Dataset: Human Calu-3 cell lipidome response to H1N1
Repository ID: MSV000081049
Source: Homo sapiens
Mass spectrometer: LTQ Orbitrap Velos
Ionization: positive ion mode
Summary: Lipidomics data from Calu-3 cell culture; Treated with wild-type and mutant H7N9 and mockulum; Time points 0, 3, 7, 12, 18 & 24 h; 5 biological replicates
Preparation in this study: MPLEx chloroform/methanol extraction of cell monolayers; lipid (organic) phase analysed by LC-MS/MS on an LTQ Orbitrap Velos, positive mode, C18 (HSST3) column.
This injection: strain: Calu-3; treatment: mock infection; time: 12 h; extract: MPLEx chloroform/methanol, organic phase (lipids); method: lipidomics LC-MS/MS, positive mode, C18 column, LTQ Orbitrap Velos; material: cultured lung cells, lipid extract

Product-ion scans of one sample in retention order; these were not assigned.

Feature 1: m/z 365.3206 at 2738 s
|mass/charge|I(rel)|
|:-:|:-:|
|125.1592|8|
|157.1285|137|
|159.1398|203|
|171.1216|31|
|193.1527|27|
|197.1281|29|
|199.2218|27|
|211.1890|45|
|221.2583|10|
|239.2047|22|
|253.2751|29|
|267.2631|10|
|309.2049|14|
|365.3229|1000|

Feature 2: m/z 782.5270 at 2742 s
|mass/charge|I(rel)|
|:-:|:-:|
|184.0130|1000|
|185.1118|162|
|186.1217|91|
|260.1654|117|
|346.1305|146|
|491.6558|71|
|555.5388|71|
|564.3834|199|
|565.4763|49|
|583.5846|737|
|615.5981|55|
|641.6354|63|
|663.7399|78|
|680.3580|42|
|681.5651|202|
|683.3809|42|
|722.6725|94|
|723.6361|161|
|750.7174|87|
|764.5763|56|

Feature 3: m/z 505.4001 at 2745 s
|mass/charge|I(rel)|
|:-:|:-:|
|342.2917|174|
|343.2084|175|
|349.3751|137|
|415.3742|342|
|417.2178|245|
|420.4421|245|
|437.1922|262|
|469.5125|439|
|477.5128|325|
|487.4763|1000|
|488.4210|453|

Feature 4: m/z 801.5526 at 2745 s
|mass/charge|I(rel)|
|:-:|:-:|
|166.1780|100|
|184.1307|1000|
|219.2086|448|
|457.2631|158|
|475.1755|101|
|478.1374|260|
|583.5678|141|
|604.4927|302|
|625.6824|87|
|629.7808|291|
|741.4490|178|
|742.5773|81|
|745.3640|216|
|765.8519|301|
|783.7952|232|
|784.5902|67|
|792.6431|163|

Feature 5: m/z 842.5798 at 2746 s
|mass/charge|I(rel)|
|:-:|:-:|
|264.2409|129|
|339.3708|168|
|354.2765|303|
|408.3612|239|
|491.1941|553|
|517.4568|219|
|547.7370|294|
|585.6729|382|
|643.6249|258|
|654.4877|175|
|657.8049|251|
|693.5715|100|
|741.5903|856|
|755.4203|445|
|783.5416|158|
|784.7443|265|
|797.9454|230|
|806.7452|250|
|813.6375|537|
|824.8140|489|
|825.6344|1000|

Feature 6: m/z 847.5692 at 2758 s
|mass/charge|I(rel)|
|:-:|:-:|
|264.2521|85|
|301.1972|179|
|450.2154|173|
|451.4315|107|
|479.4696|172|
|503.6133|325|
|504.7742|193|
|506.3428|136|
|507.6984|146|
|522.5043|153|
|532.3624|174|
|587.6907|180|
|591.3650|146|
|629.4666|417|
|630.3232|371|
|648.5559|1000|
|662.6201|357|
|702.8807|84|
|746.5138|273|
|749.6709|166|
|760.4655|162|
|761.4788|278|
|765.3297|246|
|787.3224|242|
|797.7360|313|
|805.4994|597|
|830.7045|304|
|840.0579|185|

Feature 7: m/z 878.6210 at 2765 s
|mass/charge|I(rel)|
|:-:|:-:|
|297.2561|113|
|334.2615|66|
|500.4688|45|
|578.5248|47|
|597.5957|70|
|618.7000|1000|
|619.8436|126|
|791.8707|87|
|818.6053|107|
|819.4685|116|
|842.7524|45|
|860.7889|81|

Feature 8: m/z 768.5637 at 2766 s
|mass/charge|I(rel)|
|:-:|:-:|
|184.0612|1000|
|627.6982|106|
|670.6515|66|
|709.5258|374|
|750.5807|48|
|751.6914|90|
|768.5533|248|

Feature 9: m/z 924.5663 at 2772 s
|mass/charge|I(rel)|
|:-:|:-:|
|249.1526|73|
|269.2628|95|
|343.0878|200|
|369.2600|289|
|476.4243|135|
|577.6323|239|
|585.4408|352|
|600.7417|317|
|664.6257|736|
|665.7325|254|
|668.5539|541|
|672.4425|252|
|700.2987|298|
|724.3628|113|
|753.8864|503|
|803.1462|63|
|838.2328|582|
|863.7266|305|
|864.7006|296|
|865.5411|338|
|885.7531|357|
|903.8772|149|
|906.8163|1000|
|909.7313|190|

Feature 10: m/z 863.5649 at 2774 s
|mass/charge|I(rel)|
|:-:|:-:|
|286.0547|159|
|429.3784|195|
|464.3281|134|
|509.7624|147|
|518.5338|66|
|519.4896|227|
|520.4333|253|
|521.6796|533|
|523.8606|76|
|525.3486|334|
|536.9208|176|
|538.6284|392|
|539.7070|304|
|577.8790|280|
|578.5352|181|
|579.6964|104|
|655.2787|107|
|668.8345|45|
|678.7791|196|
|680.6067|158|
|683.6764|87|
|762.5077|86|
|803.9717|104|
|805.9633|184|
|827.9731|81|
|831.5922|136|
|845.7039|1000|

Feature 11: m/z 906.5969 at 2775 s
|mass/charge|I(rel)|
|:-:|:-:|
|287.0264|189|
|355.1887|440|
|360.2451|81|
|429.2168|500|
|498.4807|72|
|532.3615|71|
|576.4899|78|
|582.5144|118|
|609.5059|108|
|627.7461|103|
|628.7548|117|
|629.6470|737|
|722.2068|133|
|744.9215|94|
|747.6633|98|
|764.6484|81|
|783.6508|107|
|786.5598|93|
|805.6233|74|
|825.5128|304|
|844.2919|79|
|846.8778|124|
|848.6676|251|
|861.6128|158|
|874.5385|221|
|888.7776|906|
|889.6410|1000|
|897.7491|246|

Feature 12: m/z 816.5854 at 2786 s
|mass/charge|I(rel)|
|:-:|:-:|
|184.1217|1000|
|185.2095|40|
|213.1418|131|
|258.0378|84|
|314.2661|122|
|504.6010|107|
|552.6773|96|
|604.0081|126|
|609.7380|52|
|611.2527|42|
|635.2454|102|
|705.4368|94|
|718.6239|50|
|770.6963|204|
|772.4772|124|
|798.7820|507|
|799.4683|53|
|802.7665|58|
|816.5815|75|

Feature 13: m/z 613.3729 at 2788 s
|mass/charge|I(rel)|
|:-:|:-:|
|444.1798|75|
|445.1830|98|
|499.2398|53|
|500.2422|484|
|501.2451|1000|
|556.3052|57|
|557.3074|280|

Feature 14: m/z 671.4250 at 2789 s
|mass/charge|I(rel)|
|:-:|:-:|
|184.1537|174|
|319.2582|250|
|344.4134|151|
|367.3014|183|
|414.2787|56|
|425.4607|138|
|483.7897|270|
|488.6922|362|
|509.2790|233|
|559.6878|230|
|563.8380|157|
|575.5396|245|
|586.4925|90|
|612.0986|300|
|612.7554|225|
|615.3624|499|
|625.6301|108|
|653.4865|1000|
|654.5904|94|
|662.0495|409|

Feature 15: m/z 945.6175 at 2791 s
|mass/charge|I(rel)|
|:-:|:-:|
|221.9418|78|
|355.2428|238|
|371.1044|402|
|450.2936|123|
|560.3920|178|
|573.5281|198|
|577.3147|605|
|606.3120|103|
|641.5060|277|
|684.4102|381|
|685.9404|137|
|702.6676|80|
|727.7157|179|
|736.7904|282|
|866.6814|147|
|869.9164|124|
|883.8438|316|
|890.7177|345|
|900.8650|319|
|903.2264|660|
|909.5970|426|
|912.6532|153|
|922.8894|127|
|926.8873|769|
|927.7582|1000|

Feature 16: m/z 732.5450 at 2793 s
|mass/charge|I(rel)|
|:-:|:-:|
|183.9896|1000|
|185.0158|271|
|186.0645|107|

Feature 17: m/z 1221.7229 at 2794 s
|mass/charge|I(rel)|
|:-:|:-:|
|673.3647|1000|
|999.4490|292|

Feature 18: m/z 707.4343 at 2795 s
|mass/charge|I(rel)|
|:-:|:-:|
|97.0761|329|
|184.0730|1000|
|185.0766|345|
|186.0774|199|

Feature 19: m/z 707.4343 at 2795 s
|mass/charge|I(rel)|
|:-:|:-:|
|184.0527|1000|
|185.0126|225|
|186.0569|191|
|451.3931|94|
|452.3109|41|
|483.4489|71|
|563.3893|44|
|609.6881|44|
|636.2714|84|
|688.9426|50|
|689.6237|41|
|690.7319|64|

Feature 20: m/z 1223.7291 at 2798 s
|mass/charge|I(rel)|
|:-:|:-:|
|499.2484|202|
|500.3073|436|
|501.2664|209|
|555.3918|169|
|556.4207|385|
|557.4120|93|
|611.4397|532|
|612.4860|1000|
|613.4156|523|

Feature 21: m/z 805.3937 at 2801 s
|mass/charge|I(rel)|
|:-:|:-:|
|116.9678|60|
|184.0728|1000|
|185.0764|130|
|195.0354|198|

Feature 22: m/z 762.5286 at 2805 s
|mass/charge|I(rel)|
|:-:|:-:|
|184.0340|227|
|577.5724|1000|
|621.5792|210|
|664.5808|77|

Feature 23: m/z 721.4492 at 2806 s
|mass/charge|I(rel)|
|:-:|:-:|
|183.9913|1000|
|185.0250|105|
|186.0765|61|
|341.3569|47|
|362.2782|66|
|535.5947|76|
|536.5497|832|
|623.5786|189|
|663.6877|138|
|703.6210|229|
|704.6350|62|

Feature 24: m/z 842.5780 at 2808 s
|mass/charge|I(rel)|
|:-:|:-:|
|307.3806|156|
|470.3449|233|
|540.4276|170|
|726.6299|452|
|782.6173|1000|
|824.6744|259|

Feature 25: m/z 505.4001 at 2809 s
|mass/charge|I(rel)|
|:-:|:-:|
|339.4176|822|
|467.3124|97|
|475.3407|384|
|488.5485|1000|

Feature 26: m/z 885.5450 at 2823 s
|mass/charge|I(rel)|
|:-:|:-:|
|265.0654|41|
|282.9571|1000|
|603.6349|617|
|605.3541|55|
|625.5632|812|
|643.5464|134|
|866.7880|50|

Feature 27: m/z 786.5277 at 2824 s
|mass/charge|I(rel)|
|:-:|:-:|
|184.0664|1000|
|476.5038|213|
|484.1837|152|
|503.3932|484|
|504.1104|267|
|547.5231|131|
|561.5955|78|
|568.5605|309|
|601.5564|722|
|608.7224|140|
|631.6360|169|
|643.4885|65|
|649.4976|68|
|688.5404|346|
|703.0851|110|
|723.7615|43|
|730.4579|416|
|740.8969|121|
|754.7523|206|
|756.8450|70|
|763.2399|59|
|768.2407|76|
|777.6885|219|

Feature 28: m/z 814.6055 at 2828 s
|mass/charge|I(rel)|
|:-:|:-:|
|184.0610|1000|
|311.3735|299|
|376.1545|283|
|378.2477|270|
|458.2186|96|
|520.2949|172|
|530.3258|230|
|531.4777|240|
|560.4675|98|
|596.4628|968|
|597.8473|182|
|614.4014|252|
|660.7078|133|
|716.5906|776|
|758.5035|206|
|779.1405|120|
|796.5242|515|

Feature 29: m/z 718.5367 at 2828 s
|mass/charge|I(rel)|
|:-:|:-:|
|184.0143|1000|
|184.9996|93|
|595.5920|157|

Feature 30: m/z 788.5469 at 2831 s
|mass/charge|I(rel)|
|:-:|:-:|
|184.0990|1000|
|362.3931|78|
|454.5131|250|
|459.2303|296|
|507.1981|237|
|582.2034|191|
|583.7076|124|
|603.5775|254|
|627.3342|171|
|652.0405|82|
|690.6267|662|
|729.5464|314|
|732.4399|606|
|745.1036|483|
|769.7361|330|
|770.7036|687|
|771.6024|444|

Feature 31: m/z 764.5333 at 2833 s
|mass/charge|I(rel)|
|:-:|:-:|
|183.9575|447|
|482.4106|43|
|510.5139|56|
|577.6580|138|
|578.5453|206|
|579.5892|1000|
|581.6909|59|
|623.5914|62|
|666.6101|629|
|705.4314|78|

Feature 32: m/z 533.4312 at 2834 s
|mass/charge|I(rel)|
|:-:|:-:|
|185.1107|166|
|195.0812|110|
|283.2638|309|
|285.2159|416|
|378.3633|173|
|404.2408|238|
|474.2038|310|
|487.1575|279|
|497.2231|213|
|515.4056|1000|
|516.4644|682|

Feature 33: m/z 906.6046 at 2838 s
|mass/charge|I(rel)|
|:-:|:-:|
|185.1998|236|
|279.0461|139|
|286.9811|1000|
|340.9220|130|
|355.1515|224|
|355.9277|135|
|429.2317|594|
|501.5700|108|
|603.6463|361|
|605.5672|283|
|610.6985|156|
|627.7974|144|
|642.4962|118|
|643.4313|279|
|752.5481|146|
|769.8917|173|
|784.5057|159|
|819.5276|152|
|830.9230|152|
|843.1927|147|
|846.6775|197|
|847.6334|422|
|848.7101|842|
|851.6421|309|
|884.6121|175|
|888.7450|291|
|889.8456|193|
|903.6090|152|

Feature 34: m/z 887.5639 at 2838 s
|mass/charge|I(rel)|
|:-:|:-:|
|140.9158|82|
|174.8932|87|
|184.0732|447|
|203.0420|78|
|283.0186|1000|
|284.0206|327|
|285.0224|186|
|287.2423|87|
|308.9602|69|
|341.3052|370|
|354.9935|83|
|361.3946|83|
|371.0192|82|
|380.3323|79|
|394.4608|107|
|444.4389|78|
|575.7638|77|
|605.5446|161|
|627.5311|159|
|774.0756|77|
|801.1280|73|

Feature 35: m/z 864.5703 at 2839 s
|mass/charge|I(rel)|
|:-:|:-:|
|254.2067|181|
|333.4069|218|
|504.4358|202|
|530.3550|177|
|545.5198|174|
|589.5380|186|
|604.0164|195|
|604.7756|340|
|635.5985|187|
|666.6829|175|
|677.5785|371|
|679.5938|441|
|684.6805|192|
|717.8418|174|
|718.4894|242|
|722.4493|176|
|752.3047|251|
|766.8477|371|
|779.6802|1000|
|790.2875|242|
|791.6180|180|
|794.9446|309|
|805.6664|485|
|818.5947|214|
|822.2795|209|
|846.5483|963|
|847.6216|443|
|855.8029|243|

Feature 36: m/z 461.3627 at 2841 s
|mass/charge|I(rel)|
|:-:|:-:|
|149.0250|133|
|155.1724|530|
|167.1011|42|
|288.0438|81|
|289.2056|741|
|303.0637|1000|
|307.1704|234|
|321.3541|159|

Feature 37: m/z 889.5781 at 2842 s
|mass/charge|I(rel)|
|:-:|:-:|
|264.0142|93|
|269.2077|132|
|286.0419|253|
|307.1140|94|
|558.7320|85|
|579.3297|94|
|601.4457|105|
|603.6410|88|
|627.7720|122|
|628.5797|135|
|629.5723|1000|
|632.4380|88|
|645.8378|93|
|647.6110|464|
|672.2644|109|
|689.5245|115|
|695.3755|110|
|704.4458|96|
|707.7675|110|
|727.5356|101|
|732.7578|127|
|743.5189|159|
|760.6306|140|
|761.7345|112|
|791.6991|182|
|807.5927|156|
|829.8724|181|
|871.6432|959|

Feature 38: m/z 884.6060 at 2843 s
|mass/charge|I(rel)|
|:-:|:-:|
|184.0730|60|
|365.1031|6|
|722.5526|142|
|723.5572|22|
|884.6067|1000|

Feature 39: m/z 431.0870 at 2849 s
|mass/charge|I(rel)|
|:-:|:-:|
|320.9156|61|
|341.0121|151|
|342.0542|130|
|343.0178|1000|

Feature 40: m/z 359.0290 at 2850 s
|mass/charge|I(rel)|
|:-:|:-:|
|154.0099|169|
|227.1987|1000|
|231.2638|355|
|245.1740|962|
|267.2548|682|
|350.7062|919|

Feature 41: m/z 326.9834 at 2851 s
|mass/charge|I(rel)|
|:-:|:-:|
|310.9622|12|
|311.9600|9|
|326.9843|1000|

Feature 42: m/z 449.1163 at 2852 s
|mass/charge|I(rel)|
|:-:|:-:|
|149.0450|271|
|150.0437|79|
|151.0412|322|
|167.0549|70|
|169.0515|58|
|173.9701|41|
|178.8995|43|
|205.9766|49|
|216.0006|46|
|227.0394|138|
|285.9154|44|
|295.9357|63|
|311.9557|58|
|328.9816|105|
|336.0722|44|
|341.0027|128|
|343.0141|315|
|344.0148|103|
|345.0136|483|
|352.2083|44|
|361.0261|441|
|362.0262|321|
|363.0237|1000|
|405.7086|41|
|446.1226|66|

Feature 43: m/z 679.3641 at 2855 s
|mass/charge|I(rel)|
|:-:|:-:|
|183.9790|1000|
|185.0864|225|
|551.3599|50|
|581.4321|49|
|607.5149|58|
|621.4418|41|
|623.3989|227|
|661.4829|507|
|662.4888|198|

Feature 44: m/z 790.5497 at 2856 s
|mass/charge|I(rel)|
|:-:|:-:|
|183.9673|769|
|185.0047|42|
|395.3557|45|
|467.2988|50|
|494.5379|44|
|591.5630|131|
|603.6600|95|
|604.6881|88|
|605.6058|1000|
|611.3960|49|
|618.5496|61|
|647.4043|59|
|649.6743|179|
|692.5574|96|
|703.8232|45|
|731.5536|260|
|746.1920|52|
|762.3488|58|
|772.5349|555|
|773.5022|155|

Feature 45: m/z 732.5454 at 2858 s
|mass/charge|I(rel)|
|:-:|:-:|
|184.0037|1000|
|185.0179|322|
|186.0439|169|
|240.1811|41|
|675.3951|65|
|715.7604|51|

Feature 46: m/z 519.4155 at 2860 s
|mass/charge|I(rel)|
|:-:|:-:|
|233.1782|320|
|243.0857|124|
|315.3719|118|
|336.2837|151|
|349.3222|332|
|371.4207|159|
|409.2209|115|
|412.2880|146|
|429.3684|225|
|463.1609|162|
|501.5332|819|
|502.5058|316|
|504.2142|1000|

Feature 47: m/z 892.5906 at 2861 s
|mass/charge|I(rel)|
|:-:|:-:|
|184.1461|85|
|282.2861|118|
|287.0625|148|
|341.3906|96|
|419.1773|211|
|476.4970|83|
|506.4496|183|
|586.5345|113|
|628.7720|210|
|629.5573|180|
|632.8039|1000|
|637.2841|190|
|664.5785|86|
|667.5470|127|
|674.4543|164|
|709.6494|509|
|762.6807|145|
|794.5942|244|
|833.2753|284|
|833.9119|335|
|846.4570|118|
|848.5032|252|
|856.6110|104|
|858.6068|187|
|861.9509|292|
|874.6312|557|
|875.5906|93|
|883.7068|164|

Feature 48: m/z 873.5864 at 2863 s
|mass/charge|I(rel)|
|:-:|:-:|
|184.0731|215|
|185.0766|42|
|222.0130|141|
|283.0186|1000|
|324.9696|66|
|591.5339|213|
|674.5216|52|

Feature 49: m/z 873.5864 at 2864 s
|mass/charge|I(rel)|
|:-:|:-:|
|221.9720|68|
|282.9930|1000|
|315.2583|42|
|559.4576|47|
|591.6459|232|
|603.4167|61|
|613.6294|913|
|631.8240|90|
|674.5905|123|
|688.6820|125|
|690.7317|55|
|772.5203|89|
|775.6210|48|
|786.3958|66|
|841.4679|41|
|855.0417|83|
|855.9423|96|
|856.6226|61|

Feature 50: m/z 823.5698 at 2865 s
|mass/charge|I(rel)|
|:-:|:-:|
|92.0341|69|
|125.0001|85|
|132.1210|57|
|184.0727|1000|
|185.0761|123|
|223.8027|55|
|241.2919|62|
|310.7170|53|
|310.9259|68|
|324.9755|87|
|325.9680|117|
|412.1295|64|
|446.1049|86|
|458.7962|52|
|471.9364|59|
|483.5585|69|
|628.8693|72|
|712.8713|57|

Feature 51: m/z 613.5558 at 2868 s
|mass/charge|I(rel)|
|:-:|:-:|
|141.1866|74|
|145.0734|79|
|155.1976|144|
|165.1529|72|
|171.1137|59|
|177.1002|73|
|183.2038|58|
|187.2027|94|
|213.1360|58|
|215.1875|87|
|217.1791|71|
|225.2219|613|
|243.2007|87|
|259.1550|112|
|263.2977|162|
|271.1692|71|
|281.2434|1000|
|297.2893|400|
|315.3556|56|
|358.2574|64|
|371.3067|727|
|373.3773|630|
|389.3168|61|
|501.4236|138|
|556.4744|147|
|557.3983|527|
|596.5728|61|
|605.2088|58|
